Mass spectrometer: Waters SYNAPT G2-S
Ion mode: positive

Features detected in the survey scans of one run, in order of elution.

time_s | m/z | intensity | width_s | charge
570 | 259.093 | 4.0e2 | 44 | -
570 | 488.870 | 3.8e2 | 28 | -
570 | 452.303 | 3.5e2 | 28 | -
570 | 139.087 | 3.4e2 | 64 | -
570 | 338.343 | 2.6e2 | 40 | -
570 | 161.108 | 2.5e2 | 64 | -
570 | 351.157 | 2.4e2 | 36 | -
570 | 158.030 | 2.0e2 | 25 | -
570 | 181.095 | 2.0e2 | 56 | -
573 | 575.411 | 2.2e3 | 20 | -
573 | 531.386 | 1.9e3 | 12 | -
573 | 171.149 | 1.6e3 | 152 | 1
573 | 252.876 | 1.1e3 | 76 | -
573 | 256.263 | 9.6e2 | 20 | -
573 | 339.250 | 5.5e2 | 44 | -
573 | 241.177 | 5.4e2 | 64 | -
573 | 692.830 | 4.2e2 | 115 | -
573 | 136.049 | 4.1e2 | 63 | -
573 | 838.839 | 4.1e2 | 64 | -
573 | 299.110 | 4.0e2 | 59 | -
573 | 171.063 | 3.9e2 | 48 | -
573 | 259.116 | 3.8e2 | 115 | -
573 | 262.113 | 3.7e2 | 71 | -
573 | 135.092 | 3.0e2 | 60 | -
573 | 195.124 | 2.5e2 | 52 | -
573 | 415.275 | 2.4e2 | 28 | -
577 | 282.279 | 1.8e3 | 20 | -
577 | 174.082 | 9.9e2 | 262 | -
577 | 215.089 | 6.9e2 | 183 | -
577 | 634.873 | 6.4e2 | 112 | -
577 | 333.276 | 5.5e2 | 36 | -
577 | 770.847 | 5.1e2 | 64 | -
577 | 524.822 | 4.2e2 | 53 | -
577 | 343.173 | 3.9e2 | 72 | -
577 | 167.080 | 3.6e2 | 214 | -
577 | 842.733 | 3.3e2 | 61 | -
577 | 349.182 | 3.3e2 | 96 | -
577 | 180.113 | 3.0e2 | 87 | -
577 | 760.820 | 3.0e2 | 64 | -
577 | 289.125 | 2.8e2 | 59 | -
577 | 347.293 | 2.4e2 | 35 | -
577 | 431.915 | 2.3e2 | 33 | -
577 | 436.853 | 1.9e2 | 28 | -
577 | 182.191 | 1.9e2 | 40 | -
581 | 201.073 | 1.3e3 | 250 | -
581 | 282.221 | 8.9e2 | 108 | -
581 | 566.886 | 7.3e2 | 100 | -
581 | 109.076 | 6.7e2 | 33 | -
581 | 783.711 | 5.4e2 | 31 | -
581 | 317.121 | 5.2e2 | 103 | -
581 | 227.126 | 5.2e2 | 36 | -
581 | 175.132 | 5.1e2 | 111 | -
581 | 251.125 | 4.8e2 | 72 | -
581 | 225.110 | 3.9e2 | 150 | -
581 | 307.152 | 3.9e2 | 33 | -
581 | 335.255 | 3.6e2 | 28 | -
581 | 137.071 | 2.9e2 | 71 | -
581 | 174.102 | 2.6e2 | 62 | -
581 | 514.875 | 2.5e2 | 108 | -
581 | 165.103 | 2.4e2 | 31 | -
585 | 220.109 | 4.5e2 | 36 | -
585 | 624.846 | 3.9e2 | 87 | -
585 | 287.145 | 3.8e2 | 83 | -
585 | 175.125 | 3.3e2 | 23 | -
585 | 442.298 | 3.2e2 | 39 | -
585 | 455.274 | 2.7e2 | 20 | -
585 | 262.134 | 2.6e2 | 24 | -
589 | 245.100 | 1.0e3 | 99 | -
589 | 185.115 | 1.0e3 | 270 | -
589 | 271.151 | 7.8e2 | 64 | -
589 | 250.177 | 6.1e2 | 71 | -
589 | 185.889 | 5.3e2 | 73 | -
589 | 229.105 | 4.3e2 | 105 | -
589 | 325.198 | 3.6e2 | 89 | -
589 | 353.264 | 3.1e2 | 36 | -
589 | 361.245 | 3.0e2 | 41 | -
589 | 210.085 | 2.3e2 | 68 | -
593 | 430.913 | 1.9e3 | 53 | -
593 | 130.065 | 5.0e2 | 51 | -
593 | 221.116 | 4.3e2 | 108 | -
593 | 361.147 | 3.1e2 | 105 | -
593 | 178.123 | 3.0e2 | 160 | -
593 | 277.141 | 2.5e2 | 39 | -
593 | 164.106 | 2.1e2 | 51 | -
598 | 242.925 | 1.1e3 | 162 | -
598 | 315.178 | 8.5e2 | 80 | -
598 | 446.887 | 6.0e2 | 80 | -
598 | 106.951 | 5.3e2 | 56 | -
598 | 175.034 | 3.3e2 | 36 | -
598 | 289.176 | 3.0e2 | 39 | -
598 | 582.861 | 2.7e2 | 119 | -
598 | 190.134 | 2.6e2 | 151 | -
598 | 136.075 | 2.1e2 | 28 | -
601 | 261.110 | 1.9e3 | 262 | -
601 | 249.185 | 1.1e3 | 36 | -
601 | 465.317 | 1.1e3 | 16 | -
601 | 337.106 | 8.5e2 | 103 | -
601 | 441.300 | 8.0e2 | 31 | -
601 | 293.173 | 7.5e2 | 83 | -
601 | 466.322 | 5.7e2 | 32 | -
